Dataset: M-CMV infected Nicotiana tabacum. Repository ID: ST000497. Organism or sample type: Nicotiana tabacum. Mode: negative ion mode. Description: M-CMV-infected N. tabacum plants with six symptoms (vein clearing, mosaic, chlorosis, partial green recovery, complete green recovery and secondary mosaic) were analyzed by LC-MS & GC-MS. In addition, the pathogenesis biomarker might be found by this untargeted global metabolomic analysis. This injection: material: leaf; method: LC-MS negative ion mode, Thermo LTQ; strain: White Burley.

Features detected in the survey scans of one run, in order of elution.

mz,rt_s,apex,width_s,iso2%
963.4,340,1.4e3,11,-
771.8,340,1.0e3,2,-
128.1,341,5.1e3,16,-
188.2,341,2.0e3,10,-
730.7,341,1.8e3,5,-
250.3,341,1.6e3,12,-
859.4,341,1.4e3,4,-
111.1,341,2.8e3,7,-
863.6,341,2.1e3,2,-
386.5,341,2.0e3,4,-
370.7,341,2.0e3,5,-
508.7,341,1.6e3,6,-
970.6,341,1.5e3,2,-
927.6,341,1.5e3,2,-
85.0,341,1.4e3,10,-
211.2,341,1.4e3,7,-
295.4,342,6.0e3,2,-
873.0,342,4.4e3,5,-
724.3,342,3.8e3,3,-
162.1,342,3.1e3,3,-
451.6,342,1.9e3,5,-
822.9,342,1.7e3,6,-
933.9,342,1.4e3,5,-
615.5,342,1.2e3,4,-
899.5,342,1.0e3,4,-
922.7,342,5.4e3,2,-
355.6,342,5.3e3,2,-
861.8,342,4.0e3,3,-
667.6,342,3.8e3,5,-
794.6,342,2.7e3,2,-
943.5,342,2.3e3,3,-
957.4,342,2.2e3,7,-
770.6,342,1.7e3,3,-
555.7,342,1.5e3,8,-
897.6,342,1.4e3,3,-
809.3,342,1.4e3,5,-
734.7,342,1.4e3,6,-
497.4,342,1.4e3,3,-
903.7,342,1.4e3,4,-
714.7,342,9.7e2,4,-
392.3,343,3.7e3,5,-
689.6,343,3.3e3,5,-
767.7,343,3.2e3,7,-
388.8,343,2.6e3,5,-
645.0,343,1.7e3,4,-
847.7,343,1.7e3,10,-
389.7,343,1.6e3,6,-
814.8,343,1.6e3,7,-
757.6,343,1.4e3,8,-
251.3,343,1.3e3,3,-
609.7,343,8.7e2,6,-
264.4,343,2.4e3,8,-
905.5,343,1.2e3,6,-
695.0,343,1.2e3,2,-
798.8,343,1.1e3,3,-
209.2,343,1.1e3,10,-
511.5,343,3.2e3,8,-
810.7,343,1.6e3,9,-
944.7,343,1.6e3,4,-
813.5,343,1.1e3,2,-
851.7,343,1.0e3,6,-
886.7,344,4.1e3,3,-
144.3,344,4.0e3,9,-
854.3,344,2.6e3,3,-
682.4,344,1.3e3,3,-
737.6,344,1.3e3,6,-
697.1,344,5.3e3,2,-
857.6,344,2.4e3,7,-
885.5,344,2.0e3,4,-
90.0,344,1.9e3,3,-
819.0,344,1.9e3,4,-
170.2,344,1.5e3,17,-
439.5,344,1.4e3,12,-
740.8,344,1.3e3,7,-
547.0,344,1.2e3,4,-
527.6,345,2.4e3,4,-
383.6,345,2.2e3,5,-
174.0,345,2.1e3,19,-
681.0,345,2.0e3,4,-
233.3,345,4.8e3,5,-
126.1,345,1.8e3,9,-
754.6,345,1.4e3,4,-
295.4,346,5.7e3,3,-
177.1,346,3.9e3,2,-
859.8,346,2.9e3,11,-
956.9,346,2.7e3,4,-
581.3,346,1.9e3,4,-
847.8,346,1.9e3,5,-
979.4,346,1.9e3,6,-
727.5,346,1.8e3,3,-
156.2,346,1.6e3,8,-
523.4,346,1.5e3,2,-
663.7,346,5.7e3,3,-
674.9,346,5.5e3,5,-
721.7,346,5.2e3,5,-
416.4,346,4.6e3,1,-
593.7,346,4.5e3,2,-
815.7,346,3.7e3,2,-
772.7,346,2.5e3,3,-
462.4,346,2.5e3,4,-
553.5,346,2.3e3,5,-
541.4,346,2.2e3,4,-
354.5,346,2.1e3,3,-
729.9,346,2.0e3,5,-
197.2,346,2.0e3,2,-
850.7,346,1.9e3,3,-
856.5,346,1.9e3,4,-
880.4,346,1.8e3,2,-
627.7,346,1.8e3,5,-
259.3,346,1.2e3,3,-
207.2,346,1.0e3,3,-
722.6,346,6.2e3,2,-
506.5,346,6.2e3,6,-
665.5,346,5.4e3,2,-
352.5,346,5.4e3,2,-
452.5,346,3.2e3,2,-
461.5,346,2.9e3,8,-
965.7,346,2.8e3,3,-
699.9,346,2.1e3,6,-
824.6,346,1.9e3,3,-
725.6,346,1.5e3,4,-
587.6,346,1.5e3,3,-
970.7,346,1.4e3,5,-
504.9,346,1.4e3,6,-
664.7,347,5.6e3,4,-
667.9,347,4.8e3,6,-
779.5,347,4.2e3,6,-
670.5,347,2.2e3,7,-
408.2,347,2.1e3,3,-
478.6,347,2.1e3,5,-
547.6,347,2.0e3,5,-
693.6,347,1.8e3,8,-
453.6,347,1.7e3,4,-
712.6,347,1.6e3,5,-
684.5,347,1.5e3,8,-
909.7,347,1.5e3,4,-
657.5,347,1.5e3,4,-
86.1,347,1.2e3,4,-
731.7,347,5.9e3,31,-
464.6,347,4.1e3,10,-
942.6,347,2.3e3,3,-
217.1,347,2.1e3,6,-
438.7,347,1.4e3,4,-
987.6,347,1.4e3,3,-
432.1,348,3.8e3,5,-
544.3,348,3.6e3,2,-
545.4,348,3.5e3,3,-
412.9,348,1.9e3,3,-
509.1,348,1.3e3,2,-
350.6,348,6.0e3,2,-
774.6,348,5.4e3,12,-
775.7,348,4.5e3,13,-
515.3,348,3.8e3,2,-
687.2,348,3.8e3,3,-
842.2,348,3.4e3,1,-
733.7,348,3.0e3,7,-
155.1,348,2.8e3,10,-
681.6,348,2.8e3,6,-
485.0,348,2.6e3,3,-
849.9,348,2.3e3,4,-
379.4,348,2.0e3,5,-
816.7,348,1.8e3,9,-
338.6,348,1.7e3,5,-
425.9,348,1.7e3,3,-
409.0,348,1.6e3,3,-
908.8,348,1.4e3,6,-
384.3,349,5.0e3,4,-
843.8,349,4.2e3,2,-
732.6,349,4.0e3,5,-
381.3,349,3.0e3,3,-
351.3,349,2.9e3,8,-
424.9,349,2.4e3,2,-
361.5,349,2.4e3,10,-
251.1,349,2.2e3,5,-
797.7,349,2.2e3,3,-
370.8,349,2.0e3,3,-
182.2,349,1.8e3,4,-
616.8,349,1.6e3,5,-
907.7,349,1.4e3,2,-
951.7,349,1.3e3,4,-
755.7,349,1.3e3,7,-
555.7,349,1.2e3,4,-
460.6,349,4.8e3,7,-
662.8,349,4.7e3,3,-
520.6,349,4.1e3,3,-
427.3,349,2.3e3,2,-
341.3,349,2.1e3,2,-
615.3,349,2.0e3,4,-
674.2,349,1.9e3,3,-
291.4,349,1.3e3,5,-
934.5,349,1.1e3,3,-
427.8,349,4.9e3,6,-
705.4,349,4.9e3,6,27
792.7,349,4.5e3,28,-
919.2,349,4.0e3,3,27
668.6,349,3.6e3,14,-
669.6,349,3.4e3,4,-
507.5,349,3.0e3,2,-
223.0,349,2.6e3,3,-
168.1,349,2.4e3,2,-
969.6,349,1.7e3,8,-
955.3,349,1.5e3,3,-
367.4,350,5.2e3,6,-
886.9,350,4.0e3,3,-
864.7,350,3.0e3,3,-
299.4,350,2.8e3,2,-
725.5,350,2.8e3,2,-
108.0,350,2.0e3,3,-
195.1,350,1.9e3,4,-
848.8,350,1.7e3,12,-
160.0,350,1.6e3,3,-
497.5,350,1.5e3,5,-
677.7,350,1.5e3,3,-
912.6,350,1.3e3,4,-
153.1,350,4.4e3,5,-
805.3,350,4.4e3,2,-
819.7,350,2.8e3,4,-
421.6,350,2.7e3,7,-
414.2,350,2.5e3,3,-
929.6,350,2.3e3,3,-
695.6,350,1.6e3,3,-
487.3,350,1.5e3,4,-
896.7,350,1.4e3,5,-
509.4,350,1.4e3,3,-
782.2,350,1.3e3,4,-
229.0,351,6.0e3,6,-
702.0,351,5.8e3,3,-
521.0,351,3.5e3,2,-
226.2,351,3.5e3,3,-
815.9,351,2.5e3,3,-
294.5,351,2.4e3,5,-
239.3,351,2.2e3,3,-
573.4,351,2.1e3,3,-
271.5,351,1.9e3,4,-
863.8,351,1.9e3,3,-
422.5,351,1.4e3,5,-
637.4,351,5.4e3,6,-
353.6,351,4.4e3,3,-
667.7,351,3.8e3,5,-
612.9,351,3.1e3,2,-
369.5,351,2.7e3,3,-
390.3,351,2.5e3,4,-
441.2,351,2.5e3,5,-
435.4,351,2.4e3,2,-
371.5,351,1.9e3,6,-
729.8,351,1.8e3,6,-
548.9,351,1.6e3,7,-
697.1,352,4.7e3,3,-
389.2,352,4.5e3,8,-
455.1,352,4.3e3,4,-
599.4,352,3.9e3,3,-
784.1,352,3.8e3,3,-
857.7,352,3.6e3,4,-
198.2,352,3.4e3,5,-
781.4,352,3.1e3,5,-
698.8,352,3.0e3,6,-
847.6,352,2.7e3,5,-
842.9,352,2.7e3,3,-
931.6,352,2.5e3,3,-
85.0,352,2.5e3,4,-
891.7,352,2.0e3,4,-
782.9,352,1.9e3,4,-
370.3,352,1.6e3,3,-
837.7,352,1.3e3,6,-
457.2,352,1.1e3,4,-
932.1,352,2.3e3,2,-
424.5,352,2.2e3,2,-
712.3,352,2.1e3,4,-
388.6,352,1.9e3,4,-
771.3,352,1.8e3,2,-
240.3,352,1.6e3,3,-
535.6,352,1.5e3,3,-
967.3,352,1.4e3,5,-
466.7,352,1.3e3,4,-
836.9,352,1.2e3,3,-
374.6,352,5.6e3,9,-
767.4,352,4.0e3,7,-
215.2,352,2.8e3,5,-
148.1,352,2.7e3,7,-
852.1,352,2.1e3,4,-
228.5,353,3.1e3,3,-
664.7,353,2.9e3,2,-
678.9,353,2.8e3,9,-
811.6,353,2.3e3,3,-
686.6,353,2.2e3,3,-
656.9,353,2.0e3,2,-
341.4,353,1.9e3,3,-
523.5,353,1.9e3,5,-
655.9,353,1.8e3,5,-
553.5,353,1.5e3,5,-
482.2,353,1.0e3,4,-
180.1,353,5.8e3,27,-
622.8,353,3.4e3,9,-
697.6,353,3.1e3,5,-
684.5,353,2.2e3,7,-
910.4,353,2.2e3,5,-
862.7,353,1.9e3,7,-
769.6,353,1.8e3,16,-
235.2,353,1.3e3,10,-
80.9,353,1.2e3,7,-
505.6,354,3.9e3,3,-
464.8,354,3.2e3,6,-
787.6,354,2.5e3,5,-
338.7,354,2.0e3,6,-
496.5,354,9.9e2,3,-
209.2,354,9.9e2,4,-
368.7,354,8.8e2,3,-
665.7,354,3.6e3,4,-
369.5,354,3.4e3,2,-
692.8,354,2.5e3,4,-
808.3,354,2.3e3,4,-
850.5,354,1.5e3,4,-
220.4,354,1.4e3,3,-
812.6,354,1.2e3,3,-
683.6,355,6.2e3,6,-
253.3,355,4.0e3,13,-
328.7,355,2.5e3,8,-
810.0,355,2.2e3,3,-
536.6,355,1.8e3,9,-
953.3,355,1.7e3,4,-
225.2,355,1.6e3,13,-
197.2,355,1.4e3,10,-
222.2,355,1.4e3,9,-
822.4,355,1.2e3,6,-
86.0,355,1.1e3,8,-
923.3,355,4.5e3,4,-
371.1,355,2.7e3,2,-
685.4,355,2.6e3,13,-
723.8,355,2.2e3,2,-
111.0,355,2.2e3,8,-
842.3,355,1.7e3,6,-
340.5,355,1.4e3,6,-
708.6,355,1.3e3,5,-
901.6,355,8.6e2,4,-
556.2,356,5.6e3,1,-
764.7,356,4.3e3,8,-
407.4,356,3.7e3,6,-
90.0,356,2.0e3,11,-
702.8,356,1.9e3,8,-
539.6,356,1.6e3,4,-
639.5,356,1.4e3,7,-
641.6,356,1.3e3,5,-
705.7,356,1.3e3,5,-
655.5,356,1.1e3,3,-
934.0,356,1.1e3,3,-
886.9,356,4.5e3,3,-
859.6,356,4.1e3,8,-
934.8,356,2.5e3,6,-
413.6,356,2.1e3,7,-
957.7,356,1.8e3,9,-
696.6,356,1.5e3,3,-
656.7,356,1.3e3,4,-
806.5,356,1.2e3,7,-
428.4,356,1.1e3,3,-
387.0,356,1.1e3,4,-
337.5,356,9.9e2,4,-
172.4,356,5.2e3,7,-
807.6,356,1.8e3,13,-
408.5,356,1.7e3,5,-
250.3,356,1.4e3,8,-
801.8,356,1.2e3,4,-
687.6,356,1.1e3,5,-
392.9,357,5.2e3,14,-
495.5,357,2.9e3,9,-
863.3,357,2.1e3,6,-
529.5,357,1.4e3,8,-
823.6,357,1.3e3,3,-
142.1,357,1.1e3,4,-
969.6,357,1.1e3,2,-
312.7,357,1.0e3,4,-
233.3,357,8.5e2,3,-
494.5,357,3.3e3,4,-
177.1,357,2.9e3,13,-
829.1,357,2.1e3,4,-
195.1,357,1.7e3,13,-
298.5,357,1.6e3,6,-
313.4,357,1.4e3,11,-
776.9,358,4.3e3,3,-
919.6,358,3.0e3,12,-
335.5,358,2.4e3,6,-
294.4,358,2.4e3,15,-
174.1,358,2.2e3,13,-
491.4,358,2.1e3,3,-
410.5,358,2.0e3,4,-
132.1,358,1.6e3,19,-
139.1,358,1.6e3,12,-
609.7,358,1.4e3,7,-
722.9,358,1.3e3,5,-
391.4,358,1.2e3,10,-
695.4,358,1.1e3,3,-
677.8,358,1.1e3,6,-
144.2,358,5.0e3,11,-
860.7,358,3.0e3,8,-
425.6,358,2.5e3,7,-
675.7,358,1.8e3,4,-
642.9,358,1.2e3,4,-
334.5,359,5.8e3,4,-
575.4,359,2.5e3,7,-
581.5,359,2.3e3,2,-
409.6,359,2.3e3,6,-
